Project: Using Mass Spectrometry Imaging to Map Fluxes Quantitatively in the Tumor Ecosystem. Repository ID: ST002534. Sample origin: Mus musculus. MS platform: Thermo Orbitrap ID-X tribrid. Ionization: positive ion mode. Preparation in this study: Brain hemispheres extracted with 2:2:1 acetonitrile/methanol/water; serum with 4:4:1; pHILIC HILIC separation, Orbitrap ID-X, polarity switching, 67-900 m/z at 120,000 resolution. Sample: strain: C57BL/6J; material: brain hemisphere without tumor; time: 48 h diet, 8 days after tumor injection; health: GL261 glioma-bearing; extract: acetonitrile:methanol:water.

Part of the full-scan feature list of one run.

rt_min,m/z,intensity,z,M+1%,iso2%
7.68,412.033,2.0e4,-,-,-
7.68,410.026,1.2e4,-,-,-
7.68,170.092,1.1e4,-,-,-
7.68,596.129,1.1e4,-,-,-
7.68,108.083,1.1e4,-,-,-
7.68,593.119,9.3e3,-,-,-
7.68,587.099,9.1e3,-,-,-
7.68,595.126,8.7e3,-,-,-
7.68,409.023,8.4e3,-,-,-
7.68,573.082,8.1e3,-,-,-
7.68,131.118,7.1e3,-,-,-
7.68,594.123,6.5e3,-,-,-
7.68,505.084,6.4e3,-,-,-
7.68,586.096,6.3e3,-,-,-
7.68,106.086,5.9e3,-,-,-
7.68,160.097,5.7e3,-,-,-
7.68,263.054,3.7e3,-,-,-
7.71,212.092,7.0e4,-,-,-
7.71,364.058,5.6e4,1,22,-
7.71,295.143,2.4e4,-,-,-
7.71,294.140,1.4e4,-,-,-
7.71,293.137,1.0e4,-,-,-
7.71,132.102,8.8e3,-,-,-
7.71,292.133,6.5e3,-,-,-
7.71,617.948,6.0e3,-,-,-
7.71,368.071,5.8e3,-,-,-
7.71,367.068,5.7e3,-,-,-
7.71,522.009,5.6e3,-,-,-
7.71,195.123,5.4e3,-,-,-
7.71,232.140,3.9e3,-,-,-
7.74,367.075,7.9e4,-,-,-
7.74,372.092,3.9e4,1,40,-
7.74,391.064,3.9e4,1,40,24
7.74,121.966,2.4e4,-,-,-
7.74,442.043,2.4e4,-,-,-
7.74,727.124,2.3e4,1,29,-
7.74,732.141,2.2e4,1,50,33
7.74,138.091,1.8e4,-,-,-
7.74,93.040,1.3e4,-,-,-
7.74,103.131,1.2e4,-,-,-
7.74,114.091,1.2e4,-,-,-
7.74,447.060,9.6e3,-,-,-
7.74,155.067,9.4e3,-,-,-
7.74,116.071,8.6e3,-,-,-
7.74,736.154,8.5e3,-,-,-
7.74,464.025,8.1e3,-,-,-
7.74,123.100,7.6e3,-,-,-
7.74,86.060,7.5e3,-,-,-
7.74,402.021,6.9e3,-,-,-
7.74,754.122,6.7e3,-,-,-
7.74,106.053,5.6e3,-,-,-
7.74,100.112,4.6e3,-,-,-
7.74,204.089,3.8e3,-,-,-
7.74,506.006,3.7e3,-,-,-
7.74,80.024,3.0e3,-,-,-
7.74,144.066,2.9e3,-,-,-
7.74,129.102,2.8e3,-,-,-
7.77,108.084,4.3e4,-,-,-
7.77,90.055,3.2e4,-,-,-
7.77,107.081,2.8e4,-,-,-
7.77,151.071,2.3e4,-,-,-
7.77,132.057,2.3e4,-,-,-
7.77,106.077,1.9e4,-,-,-
7.77,149.083,1.8e4,-,-,-
7.77,88.058,1.3e4,-,-,-
7.77,390.061,1.2e4,-,-,-
7.77,408.029,1.2e4,-,-,-
7.77,90.073,1.2e4,-,-,-
7.77,150.067,1.2e4,-,-,-
7.77,89.070,1.1e4,-,-,-
7.77,389.057,9.7e3,-,-,-
7.77,88.067,6.7e3,-,-,-
7.77,364.051,6.3e3,-,-,-
7.77,430.105,6.2e3,-,-,-
7.77,89.060,6.1e3,-,-,-
7.77,394.074,5.8e3,-,-,-
7.77,540.029,5.3e3,-,-,-
7.77,543.991,5.2e3,-,-,-
7.77,98.984,4.9e3,-,-,-
7.77,112.087,3.1e3,-,-,-
7.77,733.612,3.1e3,-,-,-
7.80,212.092,7.4e4,-,-,-
7.80,88.111,4.1e4,-,-,-
7.80,104.069,1.3e4,-,-,-
7.80,432.112,8.3e3,-,-,-
7.80,88.076,7.3e3,-,-,-
7.80,431.109,5.9e3,-,-,-
7.80,413.046,5.7e3,-,-,-
7.80,107.060,4.7e3,-,-,-
7.80,427.095,4.4e3,-,-,-
7.80,618.198,3.9e3,-,-,-
7.80,124.039,3.6e3,-,-,-
7.80,147.984,2.8e3,-,-,-
7.84,83.060,3.3e4,-,-,-
7.84,93.045,2.4e4,-,-,-
7.84,213.073,1.9e4,-,-,-
7.84,138.091,1.7e4,-,-,-
7.84,346.126,8.7e3,-,-,-
7.84,123.964,8.6e3,-,-,-
7.84,89.060,8.5e3,-,-,-
7.84,116.071,6.7e3,-,-,-
7.84,543.100,6.1e3,-,-,-
7.84,78.009,3.7e3,-,-,-
7.84,173.081,2.5e3,-,-,-
7.87,130.159,1.7e4,-,-,-
7.87,112.051,1.6e4,-,-,-
7.87,278.125,1.3e4,-,-,-
7.87,108.084,1.2e4,-,-,-
7.87,106.086,1.2e4,-,-,-
7.87,128.953,9.6e3,-,-,-
7.87,142.948,8.6e3,-,-,-
7.87,87.044,7.0e3,-,-,-
7.87,426.991,6.1e3,-,-,-
7.87,103.075,5.5e3,-,-,-
7.87,108.068,3.1e3,-,-,-
7.87,145.097,2.9e3,-,-,-
7.90,283.019,2.9e4,-,-,-
7.90,190.107,1.7e4,-,-,-
7.90,339.014,9.6e3,-,-,-
7.90,305.001,8.9e3,-,-,-
7.90,303.032,8.6e3,-,-,-
7.90,289.039,8.5e3,-,-,-
7.90,277.103,7.5e3,-,-,-
7.90,360.996,6.5e3,-,-,-
7.90,285.123,6.3e3,-,-,-
7.90,125.071,5.2e3,-,-,-
7.90,128.071,5.1e3,-,-,-
7.90,300.892,4.7e3,-,-,-
7.90,151.061,4.5e3,-,-,-
7.90,267.057,4.1e3,-,-,-
7.90,242.907,3.9e3,-,-,-
7.90,278.063,3.9e3,-,-,-
7.93,287.136,7.8e4,-,-,-
7.93,281.116,5.5e4,-,-,-
7.93,280.113,3.1e4,-,-,-
7.93,98.984,2.1e4,-,-,-
7.93,158.154,1.9e4,-,-,-
7.93,279.110,1.7e4,-,-,-
7.93,151.090,1.4e4,-,-,-
7.93,261.033,1.1e4,-,-,-
7.93,185.077,8.0e3,-,-,-
7.93,307.112,7.9e3,-,-,-
7.93,265.056,6.2e3,-,-,-
7.93,308.115,6.1e3,-,-,-
7.93,375.115,5.6e3,-,-,-
7.93,320.109,4.9e3,-,-,-
7.93,306.108,4.0e3,-,-,-
7.93,97.991,3.8e3,-,-,-
7.93,239.135,3.7e3,-,-,-
7.96,268.104,2.4e4,-,-,-
7.96,827.922,1.0e4,-,-,-
7.96,121.086,9.9e3,-,-,-
7.96,507.990,9.8e3,-,-,-
8.00,529.985,4.0e4,-,-,-
8.00,529.972,3.6e4,1,22,-
8.00,136.062,2.8e4,-,-,-
8.00,512.016,2.7e4,-,-,-
8.00,511.013,2.6e4,-,-,-
8.00,710.078,2.2e4,-,-,-
8.00,535.002,2.0e4,-,-,-
8.00,138.091,1.8e4,-,-,-
8.00,589.010,1.6e4,-,-,-
8.00,243.074,1.5e4,-,-,-
8.00,710.364,1.5e4,-,-,-
8.00,534.989,1.4e4,1,36,-
8.00,516.030,1.4e4,-,-,-
8.00,551.967,1.2e4,-,-,-
8.00,594.026,8.8e3,-,-,-
8.00,123.964,8.6e3,-,-,-
8.00,551.954,8.4e3,-,-,-
8.00,87.044,8.1e3,-,-,-
8.00,572.986,5.3e3,-,-,-
8.00,157.074,3.8e3,-,-,-
8.03,242.642,5.3e4,2,27,-
8.03,234.077,2.8e4,-,-,-
8.03,621.319,2.5e4,-,-,-
8.03,709.791,2.0e4,-,-,-
8.03,749.099,1.6e4,-,-,-
8.03,621.569,1.6e4,-,-,-
8.03,621.194,1.3e4,2,48,-
8.03,116.143,1.3e4,-,-,-
8.03,567.970,1.1e4,-,-,-
8.03,103.131,1.1e4,-,-,-
8.03,744.083,9.0e3,-,-,-
8.03,100.076,6.8e3,-,-,-
8.03,621.069,6.8e3,-,-,-
8.03,142.948,6.3e3,-,-,-
8.03,124.087,5.7e3,-,-,-
8.03,141.051,5.3e3,-,-,-
8.03,157.028,4.8e3,-,-,-
8.03,139.123,3.5e3,-,-,-
8.06,259.042,2.9e4,-,-,-
8.06,249.072,1.5e4,-,-,-
8.06,74.096,1.5e4,-,-,-
8.06,134.063,1.4e4,-,-,-
8.06,205.118,1.1e4,-,-,-
8.06,128.954,8.9e3,-,-,-
8.06,92.035,8.6e3,-,-,-
8.06,88.058,8.1e3,-,-,-
8.06,828.423,7.9e3,3,97,-
